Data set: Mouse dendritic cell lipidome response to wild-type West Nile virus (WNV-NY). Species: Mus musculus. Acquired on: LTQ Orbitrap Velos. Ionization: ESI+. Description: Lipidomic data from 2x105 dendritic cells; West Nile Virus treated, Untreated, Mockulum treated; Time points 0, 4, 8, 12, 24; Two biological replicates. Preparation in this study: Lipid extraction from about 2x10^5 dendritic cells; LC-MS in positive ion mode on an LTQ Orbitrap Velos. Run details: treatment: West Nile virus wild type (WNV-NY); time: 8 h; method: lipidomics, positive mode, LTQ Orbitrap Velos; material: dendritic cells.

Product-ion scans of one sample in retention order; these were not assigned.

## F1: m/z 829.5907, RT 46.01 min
203.147 (0.08); 219.140 (1.00); 309.076 (0.06); 476.055 (0.03); 548.272 (0.03); 612.295 (0.03); 643.335 (0.05); 657.511 (0.03); 688.700 (0.04); 727.644 (0.03); 745.218 (0.06); 755.586 (0.04); 769.370 (0.07); 771.328 (0.13); 784.551 (0.05); 811.224 (0.05); 812.100 (0.06); 812.804 (0.03)

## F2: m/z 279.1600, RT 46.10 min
131.071 (0.03); 145.167 (0.04); 149.057 (0.31); 163.202 (0.03); 166.988 (1.00); 187.034 (0.04); 193.170 (0.03); 195.215 (0.03); 205.104 (0.42); 215.224 (0.20); 221.146 (0.04); 223.095 (0.66); 225.022 (0.03); 233.216 (0.03); 237.175 (0.06); 244.293 (0.05); 261.246 (0.37); 262.305 (0.05)

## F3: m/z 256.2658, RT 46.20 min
71.105 (0.08); 98.089 (0.05); 111.135 (0.08); 112.128 (0.12); 121.110 (0.05); 155.159 (0.10); 173.200 (0.07); 178.003 (0.09); 183.165 (0.09); 187.212 (0.08); 195.243 (0.11); 196.107 (0.10); 198.128 (0.05); 210.097 (0.08); 214.242 (0.15); 224.247 (0.27); 228.266 (0.16); 238.250 (1.00)

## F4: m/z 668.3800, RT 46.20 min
223.053 (0.10); 224.056 (0.09); 272.212 (0.05); 279.116 (0.10); 280.120 (0.10); 281.122 (0.05); 336.182 (0.05); 433.157 (0.06); 434.160 (0.14); 435.163 (0.11); 454.129 (0.11); 455.132 (0.13); 509.188 (0.04); 510.193 (0.22); 511.194 (0.34); 567.259 (0.06); 622.318 (0.11); 623.322 (1.00)

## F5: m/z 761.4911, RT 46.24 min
184.165 (0.24); 185.084 (0.04); 203.157 (0.05); 219.137 (1.00); 219.897 (0.04); 520.154 (0.04); 576.359 (0.07); 632.384 (0.06); 660.464 (0.02); 688.352 (0.18); 716.564 (0.04); 743.274 (0.06); 744.453 (0.20)

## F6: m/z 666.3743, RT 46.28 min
215.145 (0.03); 223.053 (0.03); 271.207 (0.06); 279.116 (0.09); 335.179 (0.11); 433.157 (0.04); 453.126 (0.06); 509.189 (0.39); 565.252 (0.15); 621.315 (1.00)

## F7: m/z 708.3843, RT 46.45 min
184.160 (0.03); 607.472 (0.04); 621.421 (1.00); 622.647 (0.02); 646.340 (0.03); 648.430 (0.03); 652.214 (0.02); 663.449 (0.86); 664.340 (0.03); 667.408 (0.29); 681.269 (0.03); 690.312 (0.02); 691.281 (0.04)

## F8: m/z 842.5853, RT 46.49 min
453.032 (0.37); 565.295 (0.36); 585.733 (0.36); 586.470 (0.53); 606.479 (0.55); 624.367 (0.52); 637.448 (0.95); 644.467 (0.42); 701.637 (0.39); 716.699 (0.44); 757.681 (0.65); 782.539 (1.00); 783.432 (0.58); 786.391 (0.44); 787.568 (0.38); 809.136 (0.50); 824.762 (0.80); 833.015 (0.40)

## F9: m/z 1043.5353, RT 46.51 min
645.606 (0.03); 714.444 (0.02); 764.358 (0.03); 802.261 (0.39); 856.522 (0.04); 858.263 (1.00); 859.148 (0.03); 860.762 (0.03); 914.366 (0.78); 958.562 (0.03); 968.151 (0.02); 970.410 (0.05); 1008.899 (0.02); 1025.586 (0.04)

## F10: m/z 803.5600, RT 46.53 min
203.086 (0.11); 204.099 (0.04); 205.111 (0.03); 219.124 (1.00); 220.123 (0.65); 221.210 (0.13); 442.763 (0.03); 561.446 (0.07); 562.412 (0.04); 590.560 (0.03); 617.513 (0.04); 621.461 (0.03); 697.294 (0.04); 730.580 (0.12); 745.661 (0.10); 747.472 (0.03); 785.602 (0.18); 786.568 (0.54)

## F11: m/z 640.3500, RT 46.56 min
108.062 (0.05); 133.087 (0.31); 134.085 (0.05); 227.206 (0.05); 229.018 (0.05); 433.152 (0.06); 434.161 (0.09); 454.119 (0.05); 463.464 (0.05); 480.700 (0.06); 527.194 (0.16); 528.193 (0.28); 545.618 (0.05); 583.251 (0.22); 584.255 (1.00)

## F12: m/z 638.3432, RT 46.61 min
337.028 (0.04); 393.088 (0.08); 394.092 (0.08); 470.129 (0.03); 525.184 (0.06); 526.187 (0.29); 581.244 (0.12); 582.250 (1.00)

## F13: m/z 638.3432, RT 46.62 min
526.258 (0.04); 581.258 (0.18); 582.280 (1.00); 583.312 (0.05); 621.311 (0.67)

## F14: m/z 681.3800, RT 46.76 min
291.316 (0.07); 356.013 (0.05); 396.136 (0.04); 397.428 (0.05); 481.954 (0.04); 492.556 (0.04); 535.313 (0.04); 621.544 (0.12); 622.367 (1.00); 625.649 (0.04); 628.439 (0.04); 639.516 (0.19); 645.674 (0.06); 646.392 (0.09); 663.598 (0.16); 664.509 (0.05); 672.995 (0.06); 679.067 (0.04)

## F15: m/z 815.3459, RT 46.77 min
116.969 (0.27); 184.075 (0.51); 185.078 (0.03); 195.037 (1.00); 219.177 (0.05); 695.011 (0.02); 791.111 (0.02)

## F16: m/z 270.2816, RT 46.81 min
97.127 (0.04); 123.166 (0.02); 158.200 (1.00); 169.145 (0.02); 180.194 (0.04); 187.143 (0.05); 197.101 (0.14); 210.246 (0.04); 213.155 (0.03); 228.231 (0.10); 234.259 (0.08); 235.148 (0.02); 252.249 (0.26); 253.293 (0.18); 254.270 (0.05)

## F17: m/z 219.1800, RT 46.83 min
95.050 (0.20); 105.046 (0.26); 141.002 (1.00); 203.145 (0.19)

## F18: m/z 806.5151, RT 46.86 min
152.008 (0.05); 184.075 (0.12); 219.176 (0.04); 241.158 (0.04); 370.177 (0.20); 588.346 (0.14); 806.514 (1.00)

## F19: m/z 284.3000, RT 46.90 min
88.123 (0.05); 102.135 (0.03); 110.113 (0.03); 125.039 (0.03); 127.132 (0.03); 130.135 (0.03); 142.080 (0.03); 158.206 (0.07); 164.138 (0.03); 170.214 (0.03); 171.100 (0.03); 213.172 (0.03); 247.254 (0.12); 248.275 (0.14); 249.271 (0.57); 256.253 (0.06); 266.259 (0.24); 267.231 (1.00)

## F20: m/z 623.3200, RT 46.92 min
147.118 (0.03); 148.121 (0.02); 189.165 (0.01); 190.168 (0.01); 239.049 (0.01); 244.999 (0.02); 246.003 (0.01); 295.112 (0.01); 296.115 (0.01); 321.032 (0.01); 377.095 (0.02); 378.098 (0.02); 379.099 (0.01); 433.157 (0.11); 434.160 (0.21); 435.163 (0.11); 566.260 (0.01); 623.322 (1.00)

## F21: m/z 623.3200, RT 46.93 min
271.211 (0.08); 272.208 (0.08); 335.167 (0.07); 336.210 (0.11); 337.194 (0.06); 361.179 (0.11); 377.125 (0.09); 378.193 (0.10); 417.208 (0.71); 433.222 (0.47); 434.186 (0.85); 435.193 (0.19); 454.267 (0.07); 509.217 (0.07); 510.273 (0.31); 511.258 (0.41); 566.363 (0.39); 567.325 (1.00)

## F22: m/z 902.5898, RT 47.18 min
339.342 (0.17); 465.425 (0.09); 485.174 (0.15); 540.393 (0.13); 570.449 (0.12); 601.735 (0.12); 603.621 (1.00); 619.303 (0.07); 629.687 (0.14); 668.478 (0.07); 676.370 (0.12); 728.399 (0.20); 732.350 (0.08); 782.881 (0.15); 846.468 (0.10); 857.898 (0.23); 865.010 (0.07); 885.907 (0.25)

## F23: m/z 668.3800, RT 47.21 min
271.208 (0.03); 272.212 (0.03); 273.213 (0.02); 279.116 (0.04); 280.120 (0.04); 281.123 (0.02); 335.179 (0.03); 336.183 (0.05); 337.185 (0.04); 454.129 (0.03); 455.131 (0.04); 509.189 (0.03); 510.193 (0.15); 511.195 (0.25); 566.256 (0.05); 567.258 (0.14); 622.318 (0.11); 623.322 (1.00)

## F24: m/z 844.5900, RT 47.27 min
517.190 (0.23); 525.719 (0.48); 594.958 (0.31); 682.666 (0.36); 699.342 (0.43); 700.274 (0.25); 703.241 (0.37); 732.477 (0.29); 762.947 (0.25); 777.117 (0.30); 782.760 (0.24); 788.326 (1.00); 802.543 (0.33); 808.175 (0.22); 809.885 (0.42); 826.677 (0.74); 828.054 (0.47); 837.793 (0.24)

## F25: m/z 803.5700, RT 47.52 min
203.191 (0.05); 204.125 (0.05); 219.153 (1.00); 220.179 (0.85); 221.172 (0.21); 561.443 (0.06); 562.438 (0.02); 618.461 (0.02); 729.565 (0.06); 730.494 (0.11); 785.305 (0.09); 786.470 (0.50)

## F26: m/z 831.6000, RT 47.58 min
181.027 (0.12); 184.075 (0.12); 193.123 (0.04); 219.176 (0.44); 220.179 (0.31); 221.181 (0.04); 313.121 (0.03); 331.134 (0.08); 369.185 (1.00); 387.197 (0.09); 407.202 (0.17); 433.158 (0.10); 445.260 (0.04); 463.264 (0.03); 583.262 (0.04); 625.279 (0.05); 639.317 (0.04); 775.378 (0.16)

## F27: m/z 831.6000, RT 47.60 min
219.083 (0.39); 220.146 (0.40); 221.157 (0.08); 331.158 (0.07); 369.172 (0.63); 370.271 (0.05); 387.287 (0.11); 389.259 (0.11); 433.290 (0.06); 445.346 (0.14); 569.232 (0.08); 625.286 (0.37); 626.293 (0.18); 639.441 (0.23); 775.443 (1.00); 776.458 (0.15); 786.536 (0.09); 831.589 (0.10)

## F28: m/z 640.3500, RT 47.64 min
128.934 (0.05); 133.087 (0.13); 210.120 (0.05); 219.044 (0.05); 388.200 (0.08); 400.302 (0.06); 433.159 (0.12); 434.161 (0.16); 488.322 (0.06); 509.174 (0.06); 512.709 (0.05); 527.192 (0.08); 528.190 (0.12); 583.253 (0.29); 584.256 (1.00); 620.349 (0.05)

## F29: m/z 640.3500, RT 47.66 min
387.223 (0.02); 388.181 (0.03); 433.200 (0.04); 434.182 (0.15); 528.283 (0.03); 530.113 (0.06); 559.630 (0.04); 574.197 (0.02); 580.382 (0.02); 582.673 (0.04); 583.385 (0.23); 584.337 (0.81); 585.408 (0.08); 596.517 (0.02); 621.959 (0.08); 623.356 (1.00); 624.385 (0.05); 624.999 (0.03)

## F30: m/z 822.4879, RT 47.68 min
202.092 (0.13); 314.838 (0.12); 386.231 (0.52); 549.637 (0.27); 551.525 (0.29); 586.487 (0.40); 587.487 (0.13); 604.449 (1.00); 605.498 (0.20); 681.703 (0.17); 737.540 (0.12); 759.544 (0.24); 762.585 (0.20); 764.888 (0.14); 766.427 (0.34); 787.779 (0.26); 804.621 (0.21); 805.828 (0.21)

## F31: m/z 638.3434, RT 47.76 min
111.870 (0.02); 337.027 (0.04); 393.089 (0.08); 394.092 (0.08); 453.113 (0.02); 470.126 (0.03); 509.167 (0.03); 525.186 (0.07); 526.187 (0.27); 581.247 (0.13); 582.250 (1.00)

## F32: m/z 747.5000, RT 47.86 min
184.126 (0.17); 203.132 (0.08); 204.174 (0.06); 219.135 (1.00); 220.105 (0.94); 221.113 (0.23); 506.261 (0.04); 560.157 (0.02); 561.354 (0.05); 606.599 (0.29); 618.138 (0.05); 635.448 (0.02); 673.310 (0.08); 674.458 (0.11); 728.407 (0.04); 729.557 (0.20); 730.495 (0.60); 731.403 (0.03)

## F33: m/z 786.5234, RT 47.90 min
184.004 (1.00); 185.033 (0.03); 311.170 (0.04); 350.298 (0.03); 522.536 (0.03); 568.370 (0.05); 596.558 (0.03); 598.517 (0.03); 601.599 (0.06); 645.603 (0.04); 726.278 (0.04); 728.591 (0.05); 730.482 (0.17); 731.570 (0.03); 750.936 (0.03); 755.851 (0.04); 768.420 (0.12); 769.626 (0.07)

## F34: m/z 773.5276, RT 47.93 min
184.087 (0.10); 203.177 (0.07); 219.180 (1.00); 309.177 (0.04); 403.689 (0.03); 448.202 (0.04); 473.182 (0.03); 555.368 (0.05); 568.262 (0.04); 616.446 (0.04); 632.737 (0.05); 713.582 (0.03); 717.384 (0.05); 728.570 (0.03); 730.643 (0.07); 737.458 (0.04); 755.550 (0.21); 756.694 (0.11)

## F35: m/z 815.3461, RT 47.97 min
116.969 (0.59); 134.980 (0.04); 152.990 (0.02); 184.075 (0.67); 185.078 (0.04); 195.038 (1.00); 219.176 (0.07); 338.039 (0.02); 440.819 (0.02); 629.228 (0.02); 684.009 (0.03)

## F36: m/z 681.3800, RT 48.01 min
195.027 (0.08); 251.751 (0.07); 301.884 (0.04); 313.247 (0.05); 397.257 (0.26); 415.071 (0.04); 530.590 (0.04); 616.329 (0.06); 621.590 (0.15); 622.365 (1.00); 623.542 (0.08); 625.437 (0.08); 627.206 (0.08); 628.358 (0.04); 646.164 (0.08); 649.428 (0.06); 664.628 (0.05); 672.621 (0.05)

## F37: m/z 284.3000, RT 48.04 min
116.148 (0.04); 124.111 (0.03); 133.071 (0.02); 150.146 (0.02); 151.114 (0.02); 178.184 (0.03); 199.225 (0.03); 200.247 (0.03); 212.271 (0.03); 224.238 (0.03); 228.119 (0.04); 248.313 (0.10); 249.258 (0.49); 250.311 (0.02); 256.289 (0.04); 266.282 (0.24); 267.297 (1.00)

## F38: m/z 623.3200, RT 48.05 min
147.118 (0.03); 148.121 (0.02); 189.165 (0.01); 190.169 (0.01); 223.054 (0.01); 239.048 (0.01); 244.999 (0.02); 295.113 (0.01); 296.115 (0.01); 321.031 (0.01); 377.094 (0.02); 378.097 (0.03); 379.100 (0.01); 433.158 (0.12); 434.161 (0.22); 435.163 (0.11); 566.256 (0.01); 623.322 (1.00)

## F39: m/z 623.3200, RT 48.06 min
271.189 (0.07); 272.257 (0.08); 321.051 (0.08); 335.190 (0.06); 337.185 (0.07); 361.189 (0.09); 377.116 (0.13); 378.099 (0.10); 417.159 (0.57); 433.177 (0.58); 434.177 (1.00); 435.146 (0.28); 454.125 (0.10); 509.203 (0.07); 510.222 (0.34); 511.234 (0.27); 566.296 (0.39); 567.290 (0.81)

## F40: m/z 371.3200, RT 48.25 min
111.045 (0.03); 116.969 (0.12); 118.984 (0.02); 129.056 (0.04); 159.016 (0.03); 195.038 (1.00); 268.952 (0.07); 310.999 (0.09); 329.010 (0.12); 353.046 (0.04)

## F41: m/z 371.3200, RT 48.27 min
111.083 (0.06); 129.059 (0.33); 147.036 (0.22); 195.012 (0.05); 241.098 (0.30); 259.167 (1.00); 295.079 (0.02); 329.011 (0.34); 330.040 (0.03); 353.236 (0.10); 354.299 (0.03); 355.091 (0.20)

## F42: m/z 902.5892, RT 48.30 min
439.123 (0.09); 443.749 (0.11); 550.231 (0.08); 580.393 (0.10); 603.624 (0.55); 605.718 (0.20); 695.387 (0.14); 760.388 (0.07); 782.814 (0.14); 800.559 (0.07); 815.471 (0.10); 840.002 (0.12); 844.880 (0.15); 858.585 (0.23); 870.371 (0.15); 884.664 (0.25); 885.648 (1.00); 893.053 (0.08)

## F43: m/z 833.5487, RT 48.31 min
107.050 (0.03); 163.113 (0.33); 184.075 (0.20); 219.176 (1.00); 344.163 (0.03); 362.174 (0.17); 370.189 (0.03); 380.184 (0.04); 468.216 (0.05); 524.279 (0.04)

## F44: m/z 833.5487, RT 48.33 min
219.118 (0.06); 486.248 (0.02); 524.294 (0.02); 542.291 (0.08); 592.287 (0.04); 648.314 (0.13); 686.361 (0.18); 704.323 (1.00); 742.463 (0.11); 759.841 (0.04); 760.443 (0.16); 798.430 (0.03)

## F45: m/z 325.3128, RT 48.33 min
95.086 (0.55); 97.102 (0.37); 109.102 (0.52); 111.118 (0.19); 121.102 (0.04); 123.118 (0.27); 137.134 (0.16); 149.134 (0.07); 151.149 (0.07); 163.150 (0.06); 235.244 (0.05); 253.255 (0.09); 257.250 (0.13); 271.266 (0.22); 289.291 (0.04); 297.281 (0.05); 307.304 (0.06); 325.311 (1.00)

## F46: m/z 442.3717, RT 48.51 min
110.074 (0.03); 123.994 (0.04); 152.025 (0.04); 196.039 (0.04); 197.797 (0.04); 209.097 (0.04); 272.091 (0.05); 311.081 (0.05); 333.796 (0.04); 337.144 (0.05); 387.118 (1.00); 442.368 (0.14)

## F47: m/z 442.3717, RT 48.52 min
233.201 (0.05); 257.323 (0.03); 293.314 (0.03); 313.170 (0.12); 325.367 (0.04); 330.133 (0.03); 369.256 (0.22); 370.334 (0.03); 381.887 (0.03); 383.217 (0.06); 387.083 (0.29); 388.204 (0.03); 395.433 (0.03); 397.410 (0.07); 407.448 (0.06); 424.463 (1.00); 425.396 (0.21); 426.368 (0.03)

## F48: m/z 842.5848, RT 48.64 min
491.459 (0.26); 572.505 (0.16); 580.506 (0.18); 587.182 (0.16); 593.605 (0.17); 606.422 (0.22); 633.349 (0.15); 657.632 (0.43); 683.555 (0.26); 757.856 (0.24); 783.673 (0.18); 795.684 (0.18); 797.633 (0.23); 800.780 (0.15); 806.792 (0.17); 807.980 (0.26); 824.229 (0.63); 825.419 (1.00)

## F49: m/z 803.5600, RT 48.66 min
203.133 (0.07); 204.137 (0.04); 219.135 (1.00); 220.111 (0.92); 221.194 (0.22); 349.263 (0.02); 561.262 (0.04); 562.262 (0.06); 586.498 (0.02); 617.412 (0.03); 673.895 (0.03); 718.208 (0.04); 729.467 (0.04); 730.507 (0.11); 744.653 (0.03); 784.189 (0.03); 785.676 (0.27); 786.621 (0.56)

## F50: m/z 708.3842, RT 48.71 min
184.209 (0.04); 607.361 (0.04); 621.357 (1.00); 622.576 (0.02); 657.747 (0.03); 663.441 (1.00); 664.456 (0.02); 667.316 (0.27); 691.578 (0.02)

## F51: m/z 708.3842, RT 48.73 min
184.078 (0.03); 565.040 (0.02); 607.592 (0.02); 621.331 (1.00); 663.446 (0.83); 667.324 (0.13); 690.411 (0.03); 691.334 (0.02)

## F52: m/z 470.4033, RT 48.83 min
214.253 (0.09); 250.315 (0.13); 298.171 (0.09); 336.180 (0.18); 369.415 (0.14); 383.872 (0.10); 398.273 (0.11); 407.479 (0.44); 408.438 (0.22); 410.296 (0.17); 413.332 (0.26); 414.203 (1.00); 424.463 (0.18); 425.501 (0.26); 434.311 (0.23); 435.348 (0.24); 453.514 (0.31); 462.356 (0.12)

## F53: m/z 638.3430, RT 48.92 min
526.214 (0.02); 581.328 (0.12); 582.264 (0.76); 583.208 (0.03); 621.320 (1.00); 622.131 (0.04)

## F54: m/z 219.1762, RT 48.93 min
87.073 (0.07); 119.095 (0.06); 135.117 (0.04); 140.965 (0.29); 149.171 (0.14); 158.953 (0.07); 163.190 (1.00); 177.072 (0.22); 203.235 (0.15)

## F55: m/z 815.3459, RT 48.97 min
116.969 (0.59); 125.001 (0.04); 129.118 (0.02); 184.075 (0.74); 185.078 (0.05); 195.037 (1.00); 219.176 (0.09); 525.167 (0.03); 623.582 (0.02); 669.453 (0.02); 688.168 (0.02); 700.997 (0.02)

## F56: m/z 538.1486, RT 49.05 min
104.108 (0.09); 149.046 (0.21); 167.056 (0.07); 254.251 (0.14); 271.277 (0.08); 281.053 (0.08); 281.297 (0.23); 282.281 (1.00); 283.049 (0.12); 283.285 (0.17); 299.063 (0.16); 299.308 (0.35); 300.066 (0.09); 300.311 (0.10); 301.061 (0.26); 310.312 (0.18); 346.977 (0.06); 417.037 (0.15)

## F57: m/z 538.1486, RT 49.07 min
281.219 (0.62); 282.280 (0.18); 283.069 (0.11); 292.351 (0.06); 299.339 (0.19); 300.238 (0.05); 309.360 (0.10); 310.355 (0.06); 465.480 (0.07); 466.487 (0.05); 481.408 (0.04); 482.295 (0.09); 493.417 (0.06); 503.384 (0.04); 505.150 (0.25); 519.490 (0.10); 521.016 (1.00); 521.790 (0.03)

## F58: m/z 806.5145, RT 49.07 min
152.008 (0.06); 184.075 (0.11); 219.176 (0.05); 241.158 (0.04); 370.177 (0.20); 588.346 (0.15); 806.514 (1.00)

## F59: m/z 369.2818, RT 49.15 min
161.207 (0.14); 165.193 (0.07); 175.170 (0.08); 189.237 (0.07); 207.227 (0.08); 217.229 (0.08); 219.220 (0.08); 243.255 (0.11); 271.258 (0.07); 281.319 (0.17); 295.368 (0.48); 297.325 (0.10); 313.346 (0.14); 323.319 (0.14); 327.128 (0.29); 337.232 (0.28); 351.298 (1.00); 352.193 (0.09)

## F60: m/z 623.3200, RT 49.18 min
147.118 (0.03); 148.121 (0.02); 189.165 (0.01); 190.169 (0.01); 239.049 (0.01); 244.999 (0.02); 295.112 (0.01); 296.115 (0.02); 321.031 (0.01); 377.094 (0.02); 378.098 (0.02); 379.100 (0.01); 433.157 (0.12); 434.160 (0.20); 435.163 (0.10); 510.191 (0.01); 566.255 (0.01); 623.322 (1.00)

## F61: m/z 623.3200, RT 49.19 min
272.254 (0.06); 279.079 (0.06); 295.047 (0.05); 336.185 (0.07); 352.285 (0.07); 361.140 (0.06); 377.112 (0.11); 378.085 (0.13); 417.174 (0.41); 433.171 (0.62); 434.157 (1.00); 435.136 (0.24); 454.204 (0.09); 509.192 (0.07); 510.283 (0.27); 511.226 (0.23); 566.272 (0.31); 567.281 (0.60)

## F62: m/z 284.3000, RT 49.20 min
88.052 (0.04); 102.096 (0.05); 127.111 (0.04); 137.118 (0.04); 151.178 (0.04); 158.069 (0.07); 172.121 (0.05); 186.191 (0.03); 199.195 (0.04); 223.001 (0.04); 228.198 (0.04); 242.255 (0.04); 247.255 (0.08); 248.239 (0.16); 249.303 (0.52); 256.314 (0.03); 266.241 (0.31); 267.236 (1.00)

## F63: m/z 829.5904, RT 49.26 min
184.158 (0.04); 203.119 (0.10); 219.162 (1.00); 448.236 (0.03); 545.313 (0.02); 573.692 (0.02); 574.321 (0.03); 577.017 (0.04); 610.434 (0.04); 728.114 (0.04); 741.875 (0.02); 769.468 (0.04); 770.560 (0.09); 771.522 (0.11); 784.740 (0.07); 793.720 (0.03); 811.678 (0.13); 812.620 (0.07)

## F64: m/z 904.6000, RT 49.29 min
285.291 (0.21); 432.351 (0.16); 519.417 (0.13); 553.471 (0.12); 560.626 (0.14); 603.699 (0.19); 622.856 (0.13); 648.265 (0.16); 662.021 (0.18); 682.943 (0.17); 692.271 (0.16); 705.546 (0.30); 771.895 (0.12); 819.669 (0.72); 846.736 (0.31); 859.634 (0.20); 887.254 (0.21); 887.961 (1.00)

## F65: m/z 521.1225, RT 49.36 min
207.117 (0.07); 223.094 (0.25); 264.325 (0.11); 281.020 (0.55); 297.137 (0.13); 299.055 (0.21); 403.479 (0.19); 405.402 (0.16); 431.475 (0.16); 448.719 (0.09); 449.490 (0.52); 461.477 (0.10); 485.507 (0.08); 489.132 (0.11); 492.795 (0.07); 502.592 (0.22); 503.426 (1.00); 504.548 (0.10)

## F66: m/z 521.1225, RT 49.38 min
223.074 (0.29); 264.307 (0.13); 267.107 (0.06); 281.077 (0.56); 297.048 (0.33); 298.836 (0.24); 335.346 (0.06); 403.440 (0.10); 405.390 (0.07); 417.377 (0.09); 431.498 (0.27); 449.394 (0.51); 485.478 (0.06); 489.236 (0.06); 502.560 (0.41); 503.444 (1.00); 504.283 (0.30); 505.352 (0.06)

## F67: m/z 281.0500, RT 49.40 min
128.131 (0.03); 157.197 (0.02); 170.133 (0.03); 171.208 (0.04); 189.240 (0.05); 196.211 (0.02); 197.205 (0.03); 221.244 (0.03); 225.197 (0.05); 245.240 (0.31); 246.222 (0.34); 263.241 (0.80); 264.265 (1.00); 265.112 (0.02)

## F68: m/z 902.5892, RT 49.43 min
227.193 (0.11); 309.180 (0.16); 311.329 (0.14); 468.495 (0.12); 577.845 (0.23); 591.671 (0.15); 603.674 (1.00); 621.315 (0.18); 686.353 (0.09); 718.585 (0.35); 750.564 (0.13); 782.684 (0.10); 839.185 (0.18); 842.456 (0.36); 866.867 (0.14); 874.429 (0.08); 884.822 (0.12); 885.688 (0.57)

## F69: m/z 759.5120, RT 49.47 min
184.025 (0.25); 185.053 (0.05); 203.053 (0.04); 219.121 (1.00); 219.944 (0.04); 281.062 (0.03); 314.332 (0.11); 325.402 (0.07); 342.089 (0.04); 430.097 (0.04); 504.196 (0.04); 518.187 (0.05); 686.293 (0.14); 703.399 (0.07); 715.650 (0.03); 739.954 (0.04); 740.831 (0.04); 742.386 (0.54)

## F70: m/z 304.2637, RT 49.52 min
94.922 (0.05); 115.129 (0.04); 136.093 (0.05); 160.078 (0.09); 192.207 (0.04); 205.059 (0.08); 214.113 (0.05); 223.123 (0.08); 228.125 (0.05); 248.151 (0.07); 248.907 (0.05); 258.161 (0.23); 268.321 (0.08); 269.158 (0.10); 271.972 (0.04); 286.236 (0.13); 287.134 (0.15); 304.265 (1.00)

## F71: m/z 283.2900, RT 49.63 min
114.090 (0.02); 128.117 (0.03); 135.122 (0.02); 150.173 (0.02); 151.139 (0.03); 164.182 (0.02); 170.156 (0.02); 171.198 (0.02); 199.213 (0.03); 227.185 (0.04); 247.261 (0.07); 248.254 (0.63); 265.240 (0.13); 266.251 (1.00)

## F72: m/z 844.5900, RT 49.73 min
561.519 (0.26); 562.477 (0.40); 626.482 (0.40); 639.130 (0.42); 648.903 (0.28); 687.090 (0.62); 746.899 (0.40); 781.319 (0.77); 781.988 (0.39); 782.811 (0.28); 786.820 (0.27); 788.617 (1.00); 802.223 (0.68); 809.683 (0.41); 812.342 (0.31); 813.988 (0.28); 826.797 (0.98); 827.591 (0.54)

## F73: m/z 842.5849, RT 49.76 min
184.165 (0.19); 406.045 (0.19); 435.354 (0.27); 561.396 (0.21); 573.579 (0.50); 585.269 (0.31); 589.431 (0.18); 591.237 (0.25); 622.135 (0.18); 624.411 (1.00); 657.461 (0.23); 664.773 (0.19); 683.770 (0.19); 728.235 (0.40); 783.571 (0.48); 807.670 (0.17); 824.784 (0.64); 825.713 (0.18)

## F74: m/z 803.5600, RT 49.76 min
111.980 (0.05); 117.092 (0.16); 132.837 (0.06); 196.975 (0.05); 219.176 (1.00); 220.179 (0.70); 221.181 (0.17); 231.001 (0.05); 346.157 (0.05); 349.932 (0.05); 360.964 (0.06); 385.198 (0.05); 448.467 (0.06); 509.169 (0.06); 565.242 (0.06); 580.769 (0.05); 682.020 (0.06); 739.637 (0.06)
